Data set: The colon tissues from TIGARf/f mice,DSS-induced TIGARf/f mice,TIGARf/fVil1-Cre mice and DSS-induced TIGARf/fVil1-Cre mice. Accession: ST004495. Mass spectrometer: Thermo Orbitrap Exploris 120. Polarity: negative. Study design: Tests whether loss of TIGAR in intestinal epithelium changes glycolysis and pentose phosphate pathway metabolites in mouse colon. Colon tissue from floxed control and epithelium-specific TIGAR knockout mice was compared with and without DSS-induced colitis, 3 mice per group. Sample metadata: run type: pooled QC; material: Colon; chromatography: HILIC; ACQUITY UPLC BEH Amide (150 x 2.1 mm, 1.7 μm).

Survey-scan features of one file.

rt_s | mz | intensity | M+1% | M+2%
363 | 157.0394 | 4.3e4 | - | -
364 | 135.0425 | 3.1e5 | 7 | -
364 | 84.9907 | 2.3e5 | - | -
364 | 121.0157 | 1.8e5 | - | -
364 | 118.0160 | 1.7e5 | - | -
364 | 112.0153 | 1.5e5 | - | -
364 | 109.0156 | 1.4e5 | - | -
364 | 104.0129 | 1.1e5 | - | -
364 | 121.0349 | 1.0e5 | - | -
364 | 79.0176 | 9.9e4 | - | -
364 | 108.0316 | 9.6e4 | - | -
364 | 92.0254 | 9.1e4 | - | -
364 | 82.0285 | 7.6e4 | - | -
364 | 92.0129 | 7.2e4 | - | -
364 | 123.0185 | 6.9e4 | - | -
364 | 119.0364 | 5.2e4 | - | -
364 | 122.0348 | 5.1e4 | - | -
364 | 133.0391 | 4.9e4 | - | -
364 | 122.0235 | 4.4e4 | - | -
364 | 107.0126 | 3.7e4 | - | -
364 | 121.0393 | 3.3e4 | - | -
364 | 145.0394 | 5.2e4 | - | -
364 | 149.0345 | 4.6e4 | - | -
364 | 118.9697 | 3.4e4 | - | -
365 | 134.0350 | 4.3e4 | - | -
365 | 117.0208 | 1.7e5 | - | -
365 | 103.0176 | 4.4e4 | - | -
365 | 111.0313 | 3.9e4 | - | -
366 | 73.0295 | 1.3e5 | 7 | -
366 | 102.0561 | 5.6e4 | - | -
367 | 72.9931 | 9.8e4 | - | -
368 | 88.0404 | 4.3e4 | - | -
368 | 111.0200 | 1.1e5 | 6 | -
368 | 73.0295 | 1.3e5 | - | -
368 | 129.0194 | 9.2e4 | 4 | -
368 | 98.0248 | 8.8e4 | 5 | -
368 | 76.9700 | 5.8e4 | - | -
368 | 99.0086 | 4.7e4 | - | -
368 | 95.0251 | 4.6e4 | - | -
369 | 83.0251 | 1.7e5 | - | -
369 | 112.0517 | 7.3e4 | - | -
369 | 150.0422 | 7.2e4 | - | -
369 | 121.0158 | 1.0e5 | - | -
369 | 94.9806 | 8.8e4 | - | -
370 | 118.0160 | 8.9e4 | - | -
370 | 111.0200 | 1.1e5 | - | -
370 | 93.0094 | 8.2e4 | - | -
370 | 112.9225 | 8.5e4 | - | -
370 | 101.0245 | 6.6e4 | - | -
370 | 123.9021 | 4.5e4 | - | -
371 | 71.0139 | 4.9e4 | - | -
371 | 126.9052 | 3.4e4 | - | -
371 | 116.9286 | 9.1e4 | - | -
371 | 148.9701 | 6.5e4 | - | -
371 | 146.9583 | 3.6e4 | - | -
372 | 102.0561 | 1.6e5 | 6 | -
372 | 80.0016 | 1.4e5 | - | -
372 | 121.0157 | 1.0e5 | - | -
372 | 119.9470 | 8.2e4 | - | -
372 | 112.9225 | 8.7e4 | - | -
373 | 112.0153 | 8.9e4 | - | -
373 | 143.0211 | 1.0e5 | - | -
373 | 147.9629 | 3.9e4 | - | -
373 | 121.9441 | 3.2e4 | - | -
374 | 119.9470 | 8.8e4 | - | -
374 | 103.0401 | 3.5e4 | - | -
374 | 156.9908 | 2.2e5 | - | -
374 | 112.9225 | 8.3e4 | - | -
374 | 148.9702 | 7.5e4 | - | -
374 | 112.0517 | 6.3e4 | - | -
374 | 147.9630 | 4.5e4 | - | -
374 | 101.0608 | 4.7e4 | - | -
374 | 118.9925 | 3.9e4 | - | -
375 | 119.9761 | 5.4e4 | - | -
375 | 123.9021 | 5.6e4 | - | -
376 | 83.0251 | 1.4e5 | - | -
376 | 96.0203 | 2.3e5 | - | -
376 | 84.9907 | 1.3e5 | - | -
376 | 118.0160 | 7.4e4 | - | -
376 | 101.0244 | 5.1e4 | - | -
376 | 121.0157 | 9.1e4 | - | -
376 | 118.9926 | 4.0e4 | - | -
377 | 127.0013 | 1.3e5 | - | -
377 | 147.0411 | 5.7e4 | 5 | -
377 | 88.0040 | 5.0e4 | - | -
377 | 119.0235 | 4.2e4 | - | -
378 | 80.0016 | 1.2e5 | 4 | -
378 | 143.0211 | 7.1e4 | - | -
378 | 71.0139 | 4.8e4 | - | -
378 | 104.0129 | 4.3e4 | - | -
378 | 82.0285 | 3.2e4 | - | -
378 | 124.0017 | 9.5e4 | - | -
378 | 98.0248 | 5.9e4 | - | -
378 | 123.9021 | 5.8e4 | - | -
379 | 132.8679 | 1.2e5 | - | -
379 | 87.0087 | 1.1e5 | - | -
379 | 72.9931 | 6.6e4 | - | -
379 | 116.9286 | 2.1e5 | - | -
380 | 158.9391 | 9.7e4 | - | -
380 | 92.0254 | 7.6e4 | - | -
380 | 119.9470 | 7.5e4 | - | -
380 | 146.9597 | 3.8e4 | - | -
380 | 146.9585 | 3.2e4 | - | -
380 | 127.0013 | 1.0e5 | - | -
381 | 132.8679 | 1.2e5 | - | -
381 | 98.0248 | 5.9e4 | - | -
381 | 101.0244 | 5.1e4 | - | -
381 | 136.8631 | 3.8e4 | - | -
381 | 105.0193 | 3.4e4 | - | -
381 | 151.0126 | 7.1e4 | - | -
381 | 143.0216 | 6.6e4 | - | -
381 | 101.0245 | 4.6e4 | - | -
381 | 95.0251 | 3.4e4 | - | -
382 | 83.0251 | 1.4e5 | - | -
382 | 134.8652 | 9.1e4 | - | -
382 | 112.9225 | 8.9e4 | - | -
382 | 118.0159 | 6.5e4 | - | -
382 | 109.0156 | 7.5e4 | - | -
382 | 94.9806 | 9.4e4 | - | -
383 | 116.9286 | 2.8e5 | - | -
383 | 80.0016 | 1.1e5 | - | -
383 | 123.9021 | 5.4e4 | - | -
383 | 130.9922 | 3.8e4 | - | -
383 | 134.8947 | 3.6e4 | - | -
383 | 79.0178 | 3.4e4 | - | -
384 | 98.0248 | 6.0e4 | - | -
384 | 72.9931 | 1.7e5 | 2 | -
384 | 112.0518 | 1.2e5 | - | -
384 | 118.9926 | 4.5e4 | - | -
384 | 146.0823 | 2.9e5 | 7 | -
384 | 119.9761 | 6.2e4 | - | -
384 | 129.0557 | 4.2e4 | - | -
384 | 87.0452 | 4.1e4 | - | -
384 | 152.0441 | 3.3e4 | - | -
385 | 83.0251 | 1.6e5 | 5 | 27
385 | 87.0089 | 1.5e5 | - | -
385 | 131.0350 | 1.2e5 | - | -
385 | 86.0248 | 9.6e4 | - | -
385 | 119.0349 | 6.2e4 | - | -
385 | 133.0143 | 4.2e4 | - | -
385 | 99.0088 | 4.1e4 | - | -
385 | 135.0424 | 2.4e5 | 5 | -
385 | 128.0354 | 1.5e5 | 6 | -
385 | 135.0298 | 1.4e5 | - | -
385 | 97.0282 | 1.2e5 | - | -
385 | 103.0037 | 9.3e4 | - | -
385 | 101.0244 | 8.2e4 | - | -
385 | 112.9993 | 6.4e4 | - | -
385 | 122.9758 | 5.3e4 | - | -
385 | 131.0592 | 5.3e4 | - | -
385 | 126.0197 | 4.8e4 | - | -
385 | 145.0394 | 4.4e4 | - | -
385 | 143.0463 | 4.4e4 | - | -
385 | 103.0401 | 3.9e4 | - | -
385 | 122.0234 | 3.2e4 | - | -
386 | 80.0016 | 2.0e5 | - | -
386 | 146.0346 | 1.3e5 | 5 | 11
386 | 73.0295 | 1.3e5 | - | -
386 | 117.0208 | 1.3e5 | 6 | -
386 | 112.0153 | 1.2e5 | - | -
386 | 118.0160 | 1.1e5 | - | -
386 | 144.0316 | 9.6e4 | 6 | 8
386 | 119.0236 | 8.3e4 | - | -
386 | 104.0129 | 6.7e4 | 9 | 16
386 | 108.0316 | 6.5e4 | - | -
386 | 106.0285 | 6.0e4 | - | -
386 | 82.0285 | 6.0e4 | - | -
386 | 123.0185 | 4.7e4 | - | -
386 | 134.0109 | 4.3e4 | - | -
386 | 92.0129 | 4.2e4 | - | -
386 | 110.0360 | 3.7e4 | - | -
386 | 149.0343 | 3.3e4 | - | -
386 | 103.0176 | 3.2e4 | - | -
386 | 74.0248 | 3.2e4 | - | -
386 | 72.9931 | 1.7e5 | - | -
386 | 121.0157 | 1.4e5 | 6 | -
386 | 109.0156 | 1.1e5 | - | -
386 | 145.0268 | 1.1e5 | 7 | 17
386 | 71.0139 | 9.8e4 | - | -
386 | 92.0255 | 8.6e4 | - | -
386 | 79.0176 | 6.4e4 | - | -
386 | 147.0186 | 4.6e4 | - | -
387 | 93.0095 | 7.5e4 | - | -
387 | 123.9021 | 5.1e4 | - | -
388 | 116.9286 | 2.2e5 | - | -
388 | 132.8679 | 8.8e4 | - | -
388 | 92.0254 | 7.5e4 | - | -
388 | 85.9997 | 4.4e4 | - | -
389 | 130.9922 | 1.1e5 | - | -
389 | 125.0432 | 7.3e4 | - | -
390 | 116.9286 | 2.3e5 | - | -
390 | 94.9806 | 9.5e4 | - | -
390 | 132.8679 | 9.1e4 | - | -
390 | 115.0037 | 7.4e4 | - | -
390 | 143.9915 | 4.2e4 | - | -
391 | 119.9470 | 6.9e4 | - | -
391 | 93.0095 | 6.7e4 | 7 | -
391 | 96.0203 | 2.0e5 | - | -
391 | 134.8947 | 1.1e5 | - | -
391 | 94.9806 | 9.8e4 | - | -
